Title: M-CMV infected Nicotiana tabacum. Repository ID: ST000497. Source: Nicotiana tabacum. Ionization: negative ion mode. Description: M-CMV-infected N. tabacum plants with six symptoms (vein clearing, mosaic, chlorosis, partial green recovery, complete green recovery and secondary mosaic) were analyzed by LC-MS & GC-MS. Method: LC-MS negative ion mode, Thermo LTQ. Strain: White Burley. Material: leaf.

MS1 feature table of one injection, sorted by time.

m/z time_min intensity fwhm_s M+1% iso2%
362.4 5.42 1.5e3 5 - -
951.5 5.42 1.4e3 9 - -
455.5 5.42 1.2e3 4 - -
441.4 5.43 5.5e3 1 - -
728.8 5.43 3.6e3 4 72 -
315.4 5.43 2.8e3 5 - -
282.5 5.43 2.7e3 10 - -
716.7 5.43 1.8e3 3 - -
396.0 5.43 1.7e3 6 - -
835.8 5.43 1.5e3 7 - -
546.8 5.43 1.3e3 3 - -
652.7 5.43 1.3e3 3 - -
691.3 5.43 1.3e3 5 - -
569.7 5.43 9.4e2 4 - -
466.6 5.43 8.5e2 4 - -
504.6 5.43 8.3e2 2 - -
909.6 5.44 4.1e3 4 - -
286.4 5.44 4.0e3 3 32 -
664.1 5.44 3.7e3 3 - -
728.0 5.44 2.0e3 2 - -
414.7 5.44 1.9e3 4 - -
314.5 5.44 1.2e3 3 - -
932.8 5.44 8.1e2 5 - -
655.7 5.44 4.9e3 3 - -
411.4 5.44 4.7e3 3 - -
527.4 5.44 3.9e3 3 - -
669.8 5.44 3.4e3 3 - -
752.7 5.44 2.8e3 9 - -
908.6 5.44 2.8e3 2 - -
674.7 5.44 2.7e3 4 - -
971.7 5.44 2.5e3 4 59 -
668.5 5.44 2.4e3 7 - -
707.6 5.44 2.2e3 4 - -
437.6 5.44 2.0e3 9 - -
640.5 5.44 2.0e3 4 - -
515.5 5.44 1.8e3 7 - -
721.5 5.44 1.6e3 4 - -
739.0 5.44 1.4e3 3 - -
975.4 5.44 1.4e3 5 - -
606.7 5.44 1.4e3 4 - -
742.7 5.44 1.2e3 4 - -
574.5 5.44 1.2e3 3 - -
400.4 5.45 3.8e3 6 - -
245.3 5.45 3.4e3 3 - -
391.5 5.45 2.7e3 8 - -
911.5 5.45 2.6e3 7 - -
541.5 5.45 2.6e3 2 - -
419.5 5.45 2.4e3 3 - -
953.1 5.45 2.3e3 4 - -
737.7 5.45 2.2e3 7 - -
529.4 5.45 2.0e3 3 - -
797.8 5.45 1.8e3 9 - -
954.6 5.45 1.8e3 4 - -
785.4 5.45 1.7e3 2 - -
416.6 5.45 1.2e3 3 - -
669.5 5.46 4.8e3 5 - -
182.2 5.46 2.6e3 7 - -
982.4 5.46 2.2e3 5 - -
756.9 5.46 2.2e3 4 - -
753.7 5.46 2.2e3 8 - -
232.2 5.46 1.7e3 5 - -
689.2 5.46 1.5e3 4 - -
667.4 5.46 4.1e3 6 - -
520.6 5.46 3.0e3 11 - -
511.7 5.46 2.8e3 3 - -
361.4 5.46 2.7e3 6 - -
746.8 5.46 2.1e3 3 - -
426.8 5.46 1.8e3 3 - -
463.7 5.46 1.8e3 9 - -
156.2 5.46 1.7e3 4 - -
858.7 5.46 1.2e3 6 - -
861.4 5.47 4.3e3 5 - -
455.4 5.47 4.0e3 2 - -
368.5 5.47 3.3e3 4 - -
128.1 5.48 3.3e3 4 - -
910.6 5.48 3.1e3 7 - -
652.0 5.48 2.6e3 3 - -
385.2 5.48 2.0e3 3 - -
722.7 5.48 1.3e3 5 - -
585.6 5.48 1.2e3 5 - -
499.6 5.49 3.6e3 1 - -
628.0 5.49 2.8e3 6 - -
848.3 5.49 2.4e3 3 - -
545.5 5.49 2.1e3 4 - -
478.7 5.49 1.3e3 3 - -
237.2 5.49 1.1e3 4 - -
114.1 5.49 5.1e3 84 - -
249.3 5.49 4.3e3 8 - -
370.6 5.49 3.6e3 2 - -
188.2 5.49 2.6e3 7 - -
366.7 5.49 2.3e3 5 - -
623.8 5.49 1.8e3 10 - -
808.8 5.49 1.5e3 5 - -
535.5 5.49 1.3e3 2 - -
303.5 5.50 3.4e3 3 - -
784.8 5.50 3.3e3 3 - -
725.0 5.50 2.3e3 3 - -
120.1 5.50 2.2e3 6 - -
231.2 5.50 1.9e3 5 - -
529.6 5.50 1.6e3 3 - -
